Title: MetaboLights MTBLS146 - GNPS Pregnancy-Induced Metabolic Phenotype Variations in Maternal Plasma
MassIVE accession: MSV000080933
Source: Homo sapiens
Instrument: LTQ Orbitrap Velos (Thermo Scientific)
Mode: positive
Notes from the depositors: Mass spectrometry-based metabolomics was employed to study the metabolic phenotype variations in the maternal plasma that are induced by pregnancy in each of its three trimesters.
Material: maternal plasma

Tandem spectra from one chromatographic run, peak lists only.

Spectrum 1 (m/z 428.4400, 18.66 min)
peak_mz & I(rel) \\
339.512 & 108 \\
340.458 & 402 \\
358.477 & 38 \\
395.598 & 176 \\
396.478 & 999 \\
414.425 & 67 \\

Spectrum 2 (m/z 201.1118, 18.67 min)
peak_mz & I(rel) \\
101.104 & 38 \\
111.044 & 251 \\
129.061 & 962 \\
147.056 & 70 \\
153.153 & 22 \\
165.088 & 22 \\
173.149 & 22 \\
183.085 & 999 \\

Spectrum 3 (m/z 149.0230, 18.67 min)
peak_mz & I(rel) \\
71.065 & 22 \\
79.111 & 61 \\
93.077 & 326 \\
105.064 & 600 \\
107.130 & 344 \\
116.922 & 141 \\
118.117 & 26 \\
119.106 & 93 \\
120.139 & 28 \\
121.096 & 999 \\
130.075 & 58 \\
131.041 & 349 \\
133.158 & 32 \\

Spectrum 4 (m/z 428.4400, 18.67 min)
peak_mz & I(rel) \\
358.426 & 469 \\
359.260 & 46 \\
410.362 & 60 \\
413.243 & 71 \\
414.450 & 999 \\

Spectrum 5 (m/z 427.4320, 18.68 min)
peak_mz & I(rel) \\
338.924 & 43 \\
339.755 & 999 \\
395.355 & 720 \\
396.020 & 576 \\
413.404 & 56 \\

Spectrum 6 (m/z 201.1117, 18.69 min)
peak_mz & I(rel) \\
111.067 & 295 \\
129.042 & 970 \\
147.074 & 80 \\
159.128 & 21 \\
165.082 & 22 \\
183.095 & 999 \\

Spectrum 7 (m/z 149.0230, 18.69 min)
peak_mz & I(rel) \\
81.055 & 116 \\
93.094 & 333 \\
105.028 & 609 \\
107.079 & 304 \\
116.972 & 144 \\
118.951 & 108 \\
120.120 & 41 \\
121.048 & 999 \\
122.161 & 40 \\
123.021 & 22 \\
130.096 & 40 \\
131.088 & 339 \\
132.085 & 22 \\

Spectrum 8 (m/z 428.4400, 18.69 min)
peak_mz & I(rel) \\
340.421 & 371 \\
358.416 & 40 \\
396.457 & 999 \\
414.430 & 56 \\

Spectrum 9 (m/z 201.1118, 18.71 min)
peak_mz & I(rel) \\
101.113 & 40 \\
111.100 & 299 \\
129.070 & 999 \\
147.088 & 72 \\
165.160 & 27 \\
173.205 & 21 \\
183.134 & 989 \\

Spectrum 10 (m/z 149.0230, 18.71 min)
peak_mz & I(rel) \\
93.073 & 314 \\
105.033 & 662 \\
107.126 & 445 \\
113.143 & 24 \\
117.088 & 184 \\
118.040 & 24 \\
118.994 & 102 \\
120.069 & 42 \\
121.076 & 999 \\
130.089 & 76 \\
131.119 & 353 \\
133.141 & 22 \\

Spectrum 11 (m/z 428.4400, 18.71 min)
peak_mz & I(rel) \\
358.443 & 30 \\
395.685 & 148 \\
396.489 & 999 \\
397.110 & 29 \\

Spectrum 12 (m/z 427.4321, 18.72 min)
peak_mz & I(rel) \\
338.958 & 47 \\
339.675 & 999 \\
357.438 & 58 \\
395.391 & 851 \\
396.017 & 710 \\
413.385 & 66 \\

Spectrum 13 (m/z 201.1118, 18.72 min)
peak_mz & I(rel) \\
101.093 & 38 \\
111.085 & 270 \\
129.109 & 969 \\
147.066 & 71 \\
165.104 & 28 \\
183.118 & 999 \\

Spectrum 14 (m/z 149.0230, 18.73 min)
peak_mz & I(rel) \\
74.098 & 26 \\
79.114 & 54 \\
93.124 & 335 \\
104.140 & 37 \\
105.068 & 554 \\
117.105 & 133 \\
118.057 & 40 \\
119.138 & 128 \\
120.059 & 32 \\
121.110 & 999 \\
122.134 & 32 \\
130.118 & 40 \\
131.056 & 317 \\

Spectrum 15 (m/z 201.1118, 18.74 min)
peak_mz & I(rel) \\
101.132 & 38 \\
111.079 & 264 \\
129.064 & 984 \\
147.087 & 59 \\
165.134 & 21 \\
183.130 & 999 \\

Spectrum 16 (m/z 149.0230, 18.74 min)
peak_mz & I(rel) \\
79.046 & 72 \\
93.083 & 300 \\
103.094 & 23 \\
104.101 & 21 \\
105.009 & 524 \\
106.106 & 22 \\
107.113 & 391 \\
117.080 & 122 \\
118.108 & 32 \\
119.055 & 102 \\
120.091 & 52 \\
121.058 & 999 \\
121.974 & 28 \\
130.070 & 68 \\
131.054 & 294 \\
132.059 & 31 \\

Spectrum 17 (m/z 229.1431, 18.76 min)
peak_mz & I(rel) \\
89.115 & 35 \\
101.127 & 27 \\
111.106 & 71 \\
129.101 & 363 \\
141.116 & 41 \\
147.088 & 462 \\
159.145 & 22 \\
193.122 & 124 \\
211.145 & 999 \\

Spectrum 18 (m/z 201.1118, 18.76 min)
peak_mz & I(rel) \\
101.101 & 38 \\
111.075 & 297 \\
129.093 & 932 \\
147.066 & 75 \\
165.096 & 23 \\
173.148 & 23 \\
183.112 & 999 \\

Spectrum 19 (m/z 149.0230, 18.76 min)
peak_mz & I(rel) \\
81.041 & 98 \\
93.066 & 323 \\
103.085 & 30 \\
105.008 & 558 \\
106.128 & 30 \\
107.034 & 382 \\
116.941 & 152 \\
119.085 & 101 \\
120.030 & 36 \\
121.055 & 999 \\
122.108 & 33 \\
130.162 & 52 \\
131.054 & 282 \\

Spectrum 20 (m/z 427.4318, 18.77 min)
peak_mz & I(rel) \\
339.683 & 999 \\
357.428 & 50 \\
395.302 & 599 \\
395.967 & 587 \\
413.439 & 58 \\

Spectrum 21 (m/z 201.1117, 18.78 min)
peak_mz & I(rel) \\
101.097 & 37 \\
111.086 & 285 \\
129.072 & 996 \\
147.052 & 63 \\
183.099 & 999 \\

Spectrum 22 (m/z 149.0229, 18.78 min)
peak_mz & I(rel) \\
67.000 & 28 \\
81.110 & 120 \\
93.049 & 308 \\
104.122 & 27 \\
105.037 & 560 \\
107.120 & 454 \\
117.031 & 168 \\
118.047 & 36 \\
119.012 & 85 \\
120.123 & 44 \\
121.091 & 999 \\
122.141 & 29 \\
123.052 & 23 \\
130.141 & 74 \\
131.099 & 337 \\

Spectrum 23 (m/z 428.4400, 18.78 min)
peak_mz & I(rel) \\
396.458 & 999 \\
414.410 & 67 \\

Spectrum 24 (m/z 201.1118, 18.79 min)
peak_mz & I(rel) \\
101.116 & 47 \\
111.090 & 261 \\
129.063 & 932 \\
145.184 & 21 \\
147.088 & 74 \\
165.186 & 24 \\
173.206 & 20 \\
183.140 & 999 \\

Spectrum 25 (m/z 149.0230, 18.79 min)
peak_mz & I(rel) \\
82.965 & 28 \\
93.123 & 342 \\
105.047 & 492 \\
107.079 & 454 \\
113.118 & 32 \\
116.993 & 107 \\
118.045 & 25 \\
119.134 & 120 \\
121.068 & 999 \\
122.003 & 40 \\
130.038 & 64 \\
131.069 & 359 \\
132.011 & 28 \\
133.143 & 21 \\

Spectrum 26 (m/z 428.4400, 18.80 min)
peak_mz & I(rel) \\
340.415 & 451 \\
358.420 & 40 \\
396.449 & 999 \\
414.493 & 68 \\

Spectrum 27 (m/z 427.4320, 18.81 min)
peak_mz & I(rel) \\
339.671 & 999 \\
395.448 & 884 \\
396.101 & 312 \\
413.395 & 56 \\

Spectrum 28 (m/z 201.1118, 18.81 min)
peak_mz & I(rel) \\
111.038 & 306 \\
129.051 & 994 \\
147.039 & 68 \\
159.142 & 20 \\
183.034 & 999 \\

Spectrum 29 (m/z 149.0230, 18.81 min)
peak_mz & I(rel) \\
93.066 & 316 \\
105.060 & 507 \\
107.127 & 412 \\
116.141 & 28 \\
117.095 & 119 \\
118.076 & 25 \\
119.056 & 73 \\
120.157 & 45 \\
121.107 & 999 \\
122.161 & 47 \\
130.079 & 55 \\
131.113 & 306 \\
133.121 & 26 \\

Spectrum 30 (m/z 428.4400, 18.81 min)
peak_mz & I(rel) \\
339.404 & 87 \\
340.415 & 419 \\
396.455 & 999 \\
414.382 & 68 \\

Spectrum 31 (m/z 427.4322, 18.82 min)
peak_mz & I(rel) \\
338.857 & 37 \\
339.717 & 999 \\
395.360 & 710 \\
396.018 & 570 \\
413.413 & 55 \\

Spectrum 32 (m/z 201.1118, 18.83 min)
peak_mz & I(rel) \\
101.120 & 42 \\
111.128 & 270 \\
129.088 & 963 \\
147.118 & 67 \\
153.104 & 20 \\
159.149 & 22 \\
165.093 & 24 \\
173.214 & 23 \\
183.116 & 999 \\

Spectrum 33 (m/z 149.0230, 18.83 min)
peak_mz & I(rel) \\
79.095 & 87 \\
81.058 & 114 \\
105.047 & 518 \\
107.142 & 519 \\
117.073 & 77 \\
119.001 & 120 \\
121.066 & 999 \\
122.092 & 28 \\
131.118 & 304 \\

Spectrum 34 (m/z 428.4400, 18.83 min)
peak_mz & I(rel) \\
339.409 & 89 \\
358.436 & 31 \\
396.450 & 999 \\
414.399 & 79 \\

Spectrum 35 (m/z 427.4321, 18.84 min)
peak_mz & I(rel) \\
339.680 & 999 \\
357.431 & 53 \\
395.444 & 897 \\
396.100 & 310 \\
413.393 & 56 \\

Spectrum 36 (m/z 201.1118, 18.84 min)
peak_mz & I(rel) \\
111.058 & 318 \\
129.045 & 999 \\
147.032 & 86 \\
153.152 & 28 \\
165.079 & 29 \\
183.053 & 981 \\

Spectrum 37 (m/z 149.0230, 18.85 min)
peak_mz & I(rel) \\
79.101 & 44 \\
81.114 & 122 \\
93.081 & 366 \\
105.043 & 583 \\
107.145 & 453 \\
116.141 & 33 \\
116.948 & 130 \\
118.045 & 50 \\
119.073 & 119 \\
121.082 & 999 \\
130.166 & 54 \\
131.065 & 335 \\

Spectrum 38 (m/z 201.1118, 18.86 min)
peak_mz & I(rel) \\
101.083 & 46 \\
111.080 & 280 \\
129.079 & 999 \\
147.054 & 73 \\
153.059 & 20 \\
159.134 & 24 \\
165.093 & 23 \\
183.111 & 977 \\

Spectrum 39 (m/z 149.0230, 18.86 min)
peak_mz & I(rel) \\
67.050 & 41 \\
79.079 & 56 \\
81.097 & 135 \\
93.080 & 369 \\
103.077 & 34 \\
105.037 & 408 \\
107.085 & 507 \\
113.155 & 29 \\
117.086 & 84 \\
118.091 & 22 \\
119.071 & 83 \\
121.055 & 999 \\
122.043 & 22 \\
130.105 & 53 \\
131.115 & 340 \\
132.154 & 45 \\
133.114 & 35 \\

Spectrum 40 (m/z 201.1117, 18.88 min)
peak_mz & I(rel) \\
111.093 & 267 \\
129.069 & 999 \\
147.039 & 76 \\
153.161 & 23 \\
183.082 & 959 \\

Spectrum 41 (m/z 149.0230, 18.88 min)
peak_mz & I(rel) \\
79.043 & 84 \\
83.096 & 29 \\
93.080 & 345 \\
103.109 & 27 \\
105.020 & 339 \\
107.121 & 426 \\
116.112 & 20 \\
117.060 & 78 \\
119.060 & 78 \\
121.060 & 999 \\
122.092 & 24 \\
130.095 & 50 \\
131.051 & 270 \\
133.049 & 34 \\

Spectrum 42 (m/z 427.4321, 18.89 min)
peak_mz & I(rel) \\
339.712 & 999 \\
395.441 & 891 \\
396.106 & 327 \\
413.382 & 57 \\

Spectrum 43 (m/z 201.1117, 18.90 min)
peak_mz & I(rel) \\
101.103 & 41 \\
111.072 & 276 \\
129.044 & 965 \\
147.099 & 69 \\
153.151 & 25 \\
165.206 & 23 \\
183.088 & 999 \\

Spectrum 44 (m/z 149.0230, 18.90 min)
peak_mz & I(rel) \\
93.088 & 378 \\
103.122 & 27 \\
105.030 & 486 \\
116.977 & 113 \\
118.991 & 101 \\
120.156 & 33 \\
121.076 & 999 \\
122.149 & 25 \\
130.171 & 27 \\
131.081 & 295 \\
132.108 & 25 \\

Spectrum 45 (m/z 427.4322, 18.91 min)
peak_mz & I(rel) \\
338.946 & 51 \\
339.696 & 999 \\
395.377 & 818 \\
396.021 & 684 \\
413.408 & 65 \\

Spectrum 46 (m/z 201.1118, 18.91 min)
peak_mz & I(rel) \\
101.103 & 40 \\
111.093 & 286 \\
129.056 & 935 \\
147.166 & 80 \\
153.152 & 23 \\
165.102 & 31 \\
173.141 & 25 \\
183.136 & 999 \\

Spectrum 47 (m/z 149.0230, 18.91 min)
peak_mz & I(rel) \\
81.108 & 134 \\
83.054 & 21 \\
93.088 & 456 \\
104.126 & 24 \\
105.096 & 537 \\
107.098 & 551 \\
116.958 & 100 \\
119.015 & 140 \\
120.116 & 57 \\
121.041 & 999 \\
122.068 & 22 \\
130.124 & 79 \\
131.099 & 450 \\
133.167 & 40 \\

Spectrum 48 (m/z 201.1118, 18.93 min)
peak_mz & I(rel) \\
111.103 & 304 \\
129.061 & 998 \\
147.066 & 81 \\
159.105 & 26 \\
165.106 & 34 \\
183.102 & 999 \\

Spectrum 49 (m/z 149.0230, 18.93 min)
peak_mz & I(rel) \\
81.099 & 130 \\
93.107 & 404 \\
105.044 & 377 \\
117.127 & 114 \\
119.004 & 79 \\
120.118 & 29 \\
121.078 & 999 \\
130.149 & 50 \\
131.114 & 393 \\

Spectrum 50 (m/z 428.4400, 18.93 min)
peak_mz & I(rel) \\
339.417 & 102 \\
358.440 & 38 \\
396.476 & 999 \\
397.154 & 28 \\
414.470 & 72 \\

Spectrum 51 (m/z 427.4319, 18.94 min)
peak_mz & I(rel) \\
339.674 & 999 \\
395.359 & 682 \\
396.019 & 544 \\
413.395 & 55 \\

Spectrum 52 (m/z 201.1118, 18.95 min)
peak_mz & I(rel) \\
101.095 & 41 \\
111.071 & 287 \\
129.058 & 999 \\
147.080 & 60 \\
153.170 & 23 \\
165.088 & 25 \\
183.093 & 945 \\

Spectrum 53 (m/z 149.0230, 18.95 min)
peak_mz & I(rel) \\
81.087 & 128 \\
93.098 & 352 \\
104.103 & 34 \\
105.065 & 398 \\
107.144 & 420 \\
113.118 & 25 \\
116.983 & 78 \\
118.025 & 21 \\
119.023 & 98 \\
121.079 & 999 \\
122.050 & 30 \\
130.024 & 73 \\
131.079 & 363 \\
132.074 & 21 \\
133.044 & 26 \\

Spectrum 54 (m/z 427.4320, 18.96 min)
peak_mz & I(rel) \\
394.817 & 142 \\
395.735 & 999 \\
413.391 & 54 \\

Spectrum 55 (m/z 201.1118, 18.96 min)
peak_mz & I(rel) \\
101.126 & 38 \\
111.089 & 282 \\
129.081 & 959 \\
147.051 & 70 \\
159.133 & 28 \\
165.106 & 20 \\
173.139 & 21 \\
183.062 & 999 \\

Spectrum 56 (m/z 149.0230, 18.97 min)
peak_mz & I(rel) \\
71.098 & 20 \\
93.101 & 380 \\
105.083 & 604 \\
107.131 & 382 \\
117.062 & 140 \\
119.039 & 102 \\
120.113 & 31 \\
121.091 & 999 \\
122.048 & 37 \\
123.142 & 22 \\
131.077 & 327 \\
132.135 & 62 \\

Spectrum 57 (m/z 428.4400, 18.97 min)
peak_mz & I(rel) \\
339.410 & 92 \\
396.468 & 999 \\
397.086 & 24 \\

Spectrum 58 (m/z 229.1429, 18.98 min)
peak_mz & I(rel) \\
83.103 & 44 \\
101.095 & 32 \\
111.065 & 77 \\
117.102 & 41 \\
129.026 & 440 \\
131.146 & 24 \\
141.114 & 32 \\
147.033 & 527 \\
173.191 & 28 \\
187.089 & 25 \\
193.078 & 114 \\
211.113 & 999 \\

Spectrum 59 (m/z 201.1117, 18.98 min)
peak_mz & I(rel) \\
103.118 & 21 \\
111.117 & 289 \\
129.071 & 999 \\
147.150 & 82 \\
153.113 & 22 \\
183.076 & 936 \\

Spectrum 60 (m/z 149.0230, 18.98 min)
peak_mz & I(rel) \\
67.092 & 38 \\
93.113 & 424 \\
105.040 & 314 \\
107.089 & 544 \\
119.045 & 94 \\
120.098 & 36 \\
121.084 & 999 \\
130.165 & 47 \\
131.133 & 415 \\
